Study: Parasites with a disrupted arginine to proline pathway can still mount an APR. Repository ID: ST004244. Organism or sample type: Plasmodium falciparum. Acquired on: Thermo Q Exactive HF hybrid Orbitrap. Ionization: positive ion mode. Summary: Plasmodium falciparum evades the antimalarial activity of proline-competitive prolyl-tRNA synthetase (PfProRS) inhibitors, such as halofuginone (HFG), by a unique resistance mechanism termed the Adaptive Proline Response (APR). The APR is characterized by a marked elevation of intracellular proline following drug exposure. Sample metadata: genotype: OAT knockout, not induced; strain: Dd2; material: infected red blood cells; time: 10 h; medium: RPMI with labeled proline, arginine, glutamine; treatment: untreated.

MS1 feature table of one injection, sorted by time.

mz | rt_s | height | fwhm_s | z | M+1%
141.959 | 941 | 1.6e6 | 4 | - | -
125.986 | 941 | 1.4e6 | 2 | - | -
84.960 | 941 | 5.6e5 | 1 | - | -
100.076 | 942 | 2.9e6 | 3 | - | -
199.189 | 942 | 5.3e5 | 4 | 1 | 6
141.000 | 942 | 8.8e5 | 2 | - | -
125.986 | 943 | 1.4e6 | 2 | - | -
118.086 | 943 | 1.3e6 | 5 | - | -
172.133 | 943 | 1.2e6 | 3 | - | -
158.027 | 943 | 2.0e6 | 2 | - | -
216.085 | 944 | 1.3e6 | 2 | - | -
74.096 | 944 | 1.2e6 | 2 | - | -
144.982 | 944 | 5.0e5 | 3 | - | -
199.189 | 945 | 5.3e5 | 3 | - | -
187.225 | 945 | 1.6e6 | 2 | - | -
147.169 | 945 | 4.7e5 | 1 | - | -
216.085 | 945 | 1.5e6 | 2 | - | -
158.027 | 945 | 2.5e6 | 3 | - | -
141.000 | 945 | 9.1e5 | 4 | - | -
141.959 | 946 | 1.6e6 | 1 | - | -
125.986 | 946 | 1.4e6 | 2 | - | -
84.960 | 946 | 5.9e5 | 5 | - | -
129.139 | 946 | 4.2e5 | 5 | - | -
196.170 | 946 | 2.8e6 | 2 | - | -
118.065 | 947 | 5.7e5 | 3 | - | -
141.959 | 947 | 1.7e6 | 2 | - | -
125.986 | 947 | 1.4e6 | 2 | - | -
130.159 | 947 | 8.7e5 | 7 | - | -
199.189 | 947 | 5.2e5 | 4 | - | -
124.087 | 947 | 4.2e5 | 3 | - | -
163.133 | 947 | 4.1e5 | 6 | - | -
74.096 | 947 | 1.3e6 | 3 | - | -
182.985 | 947 | 1.1e6 | 4 | - | -
167.013 | 947 | 5.0e5 | 4 | - | -
100.076 | 948 | 2.9e6 | 2 | - | -
130.159 | 948 | 9.6e5 | 2 | - | -
129.139 | 948 | 4.2e5 | 13 | - | -
124.087 | 948 | 4.2e5 | 6 | - | -
144.982 | 948 | 5.5e5 | 2 | - | -
158.027 | 950 | 2.2e6 | 4 | - | -
158.027 | 951 | 2.3e6 | 3 | - | -
141.000 | 951 | 8.2e5 | 3 | - | -
144.982 | 952 | 5.5e5 | 3 | - | -
172.133 | 952 | 1.1e6 | 2 | - | -
125.987 | 952 | 1.1e6 | 2 | - | -
130.159 | 952 | 8.0e5 | 1 | - | -
141.959 | 953 | 1.6e6 | 2 | - | -
216.085 | 953 | 1.4e6 | 5 | - | -
231.116 | 953 | 8.6e5 | 13 | - | -
118.065 | 953 | 6.0e5 | 1 | - | -
214.093 | 953 | 5.4e5 | 2 | - | -
118.065 | 953 | 5.3e5 | 1 | - | -
141.000 | 954 | 7.6e5 | 1 | - | -
84.960 | 955 | 6.3e5 | 2 | - | -
216.085 | 955 | 1.5e6 | 4 | - | -
118.065 | 955 | 6.1e5 | 2 | - | -
100.076 | 955 | 3.0e6 | 2 | - | -
74.096 | 955 | 1.3e6 | 3 | - | -
118.086 | 955 | 1.2e6 | 9 | - | -
130.159 | 955 | 8.3e5 | 2 | - | -
163.133 | 956 | 4.5e5 | 2 | - | -
141.000 | 956 | 8.0e5 | 3 | - | -
84.960 | 957 | 5.4e5 | 1 | - | -
130.159 | 957 | 9.0e5 | 3 | - | -
141.000 | 957 | 8.5e5 | 4 | - | -
163.133 | 957 | 4.5e5 | 3 | - | -
100.076 | 958 | 2.8e6 | 2 | - | -
196.170 | 958 | 3.0e6 | 9 | 1 | 13
144.982 | 958 | 5.5e5 | 1 | - | -
118.065 | 958 | 5.5e5 | 2 | - | -
100.076 | 958 | 3.0e6 | 4 | - | -
118.065 | 959 | 5.0e5 | 1 | - | -
158.027 | 959 | 2.6e6 | 6 | - | -
216.085 | 959 | 1.5e6 | 2 | - | -
144.982 | 959 | 5.1e5 | 2 | - | -
118.065 | 960 | 5.3e5 | 1 | - | -
